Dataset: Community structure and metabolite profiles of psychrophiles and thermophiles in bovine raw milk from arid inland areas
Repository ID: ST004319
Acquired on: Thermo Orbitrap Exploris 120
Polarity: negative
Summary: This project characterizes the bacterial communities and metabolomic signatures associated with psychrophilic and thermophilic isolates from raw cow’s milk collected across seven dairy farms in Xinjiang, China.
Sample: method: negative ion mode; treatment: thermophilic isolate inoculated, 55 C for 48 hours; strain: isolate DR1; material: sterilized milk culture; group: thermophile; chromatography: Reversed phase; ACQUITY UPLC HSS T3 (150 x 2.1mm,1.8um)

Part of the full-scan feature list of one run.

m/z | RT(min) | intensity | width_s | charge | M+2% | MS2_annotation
115.004 | 0.71 | 4.6e5 | 5 | - | - |
312.857 | 0.71 | 4.3e5 | 2 | - | - |
171.030 | 0.71 | 3.4e5 | 2 | - | - |
195.811 | 0.71 | 2.9e5 | 1 | - | - |
310.856 | 0.71 | 2.8e5 | 2 | - | - |
191.057 | 0.72 | 3.9e6 | 1 | 1 | - | C7H11O6-
267.073 | 0.72 | 2.8e6 | 1 | 1 | - | C9H15O9-
281.089 | 0.72 | 1.9e6 | 1 | 1 | - | C10H17O9-
135.030 | 0.72 | 1.8e6 | 2 | 1 | 2 |
317.056 | 0.72 | 1.2e6 | 1 | 1 | 4 | C9H17O10S-
195.052 | 0.72 | 1.0e6 | 2 | 1 | 4 |
132.031 | 0.72 | 9.6e5 | 1 | - | - |
429.126 | 0.72 | 8.1e5 | 1 | 1 | - |
146.046 | 0.72 | 7.4e5 | 1 | 1 | - |
308.100 | 0.72 | 6.5e5 | 1 | 1 | - |
265.094 | 0.72 | 5.7e5 | 2 | 1 | - |
165.041 | 0.72 | 4.6e5 | 2 | - | - |
301.070 | 0.72 | 4.3e5 | 1 | - | - |
207.052 | 0.72 | 3.7e5 | 2 | - | - |
297.084 | 0.72 | 3.2e5 | 1 | - | - |
169.015 | 0.72 | 3.0e5 | 2 | - | - |
503.130 | 0.72 | 2.9e5 | 1 | 1 | - |
288.909 | 0.72 | 3.3e6 | 1 | - | - |
290.905 | 0.72 | 2.9e6 | 1 | - | - |
210.931 | 0.72 | 2.9e6 | 1 | - | - |
208.935 | 0.72 | 2.3e6 | 1 | - | - |
234.921 | 0.72 | 1.8e6 | 1 | - | - |
212.927 | 0.72 | 1.3e6 | 1 | - | - |
174.954 | 0.72 | 9.4e5 | 2 | - | - |
292.901 | 0.72 | 9.1e5 | 1 | - | - |
366.886 | 0.72 | 8.6e5 | 1 | 1 | 90 |
164.840 | 0.72 | 6.4e5 | 1 | - | - |
312.899 | 0.72 | 6.3e5 | 1 | - | - |
314.894 | 0.72 | 6.3e5 | 1 | 1 | 53 |
162.843 | 0.72 | 5.7e5 | 1 | - | - |
232.925 | 0.72 | 5.0e5 | 2 | - | - |
289.908 | 0.72 | 4.9e5 | 1 | - | - |
291.904 | 0.72 | 3.7e5 | 1 | - | - |
166.836 | 0.72 | 3.3e5 | 1 | - | - |
370.880 | 0.72 | 3.2e5 | 1 | - | - |
211.931 | 0.72 | 2.9e5 | 1 | - | - |
196.902 | 0.72 | 2.9e5 | 2 | - | - |
270.898 | 0.72 | 2.8e5 | 1 | - | - |
374.861 | 0.72 | 2.7e5 | 1 | 1 | 79 |
235.921 | 0.72 | 2.6e5 | 1 | - | - |
236.917 | 0.72 | 2.2e6 | 1 | - | - |
176.950 | 0.72 | 1.2e6 | 1 | - | - |
238.913 | 0.72 | 6.3e5 | 1 | - | - |
178.946 | 0.72 | 4.4e5 | 1 | - | - |
280.927 | 0.72 | 4.3e5 | 1 | - | - |
254.927 | 0.72 | 3.9e5 | 1 | - | - |
237.916 | 0.72 | 3.3e5 | 1 | - | - |
350.871 | 0.72 | 2.8e5 | 1 | - | - |
128.036 | 0.73 | 8.5e5 | 3 | 1 | - | C5H6NO3-
180.860 | 0.73 | 3.5e5 | 3 | - | - |
248.971 | 0.73 | 3.5e5 | 1 | - | - |
230.961 | 0.73 | 2.7e5 | 1 | - | - |
172.989 | 0.73 | 3.5e5 | 1 | - | - |
317.923 | 0.74 | 2.9e5 | 1 | - | - |
182.931 | 0.74 | 8.5e5 | 2 | 1 | 47 |
692.188 | 0.74 | 3.0e5 | 2 | 2 | - |
313.932 | 0.75 | 4.9e5 | 1 | - | - |
611.162 | 0.75 | 3.9e5 | 2 | 2 | - |
530.135 | 0.75 | 3.7e5 | 2 | 2 | - |
612.161 | 0.75 | 3.0e5 | 2 | 2 | - |
531.134 | 0.75 | 2.7e5 | 2 | 2 | - |
257.042 | 0.75 | 1.3e6 | 2 | - | - | C9H9N2O7-
701.194 | 0.75 | 1.3e6 | 2 | 1 | 36 |
451.124 | 0.75 | 9.7e5 | 1 | 1 | 32 |
225.927 | 0.75 | 9.6e5 | 2 | - | - |
863.247 | 0.75 | 7.7e5 | 2 | 1 | 39 |
309.120 | 0.75 | 4.0e5 | 2 | 1 | - |
323.099 | 0.75 | 3.5e5 | 2 | 1 | - |
216.881 | 0.75 | 3.3e5 | 2 | - | - |
134.895 | 0.76 | 8.5e6 | 4 | - | - |
136.892 | 0.76 | 2.8e6 | 3 | - | - |
135.895 | 0.76 | 1.0e6 | 4 | 1 | 33 |
320.038 | 0.76 | 4.3e5 | 2 | - | - |
132.901 | 0.76 | 4.1e5 | 4 | - | - |
478.143 | 0.77 | 2.8e6 | 2 | 1 | 5 |
890.265 | 0.77 | 1.0e6 | 2 | 1 | 11 |
209.950 | 0.77 | 5.1e7 | 2 | 1 | 15 |
728.213 | 0.77 | 2.7e6 | 2 | 1 | 9 |
241.047 | 0.77 | 5.7e5 | 2 | - | - |
249.892 | 0.77 | 2.9e5 | 2 | - | - |
243.900 | 0.77 | 2.0e7 | 2 | - | - |
245.895 | 0.77 | 7.9e6 | 2 | - | - |
566.159 | 0.77 | 5.7e6 | 2 | 1 | 6 |
161.914 | 0.77 | 1.2e6 | 2 | - | - |
247.893 | 0.77 | 1.1e6 | 2 | - | - |
244.897 | 0.77 | 6.6e5 | 2 | - | - |
304.043 | 0.77 | 3.3e5 | 2 | - | - |
246.895 | 0.77 | 2.6e5 | 2 | - | - |
404.105 | 0.78 | 4.2e7 | 2 | 1 | 4 |
873.275 | 0.78 | 5.2e5 | 3 | 1 | - |
197.808 | 0.78 | 4.2e5 | 3 | - | - |
195.811 | 0.78 | 3.7e5 | 3 | - | - |
746.224 | 0.78 | 3.3e5 | 1 | 1 | - |
711.223 | 0.78 | 1.5e6 | 3 | 1 | 8 |
453.093 | 0.78 | 1.1e6 | 1 | 1 | - |
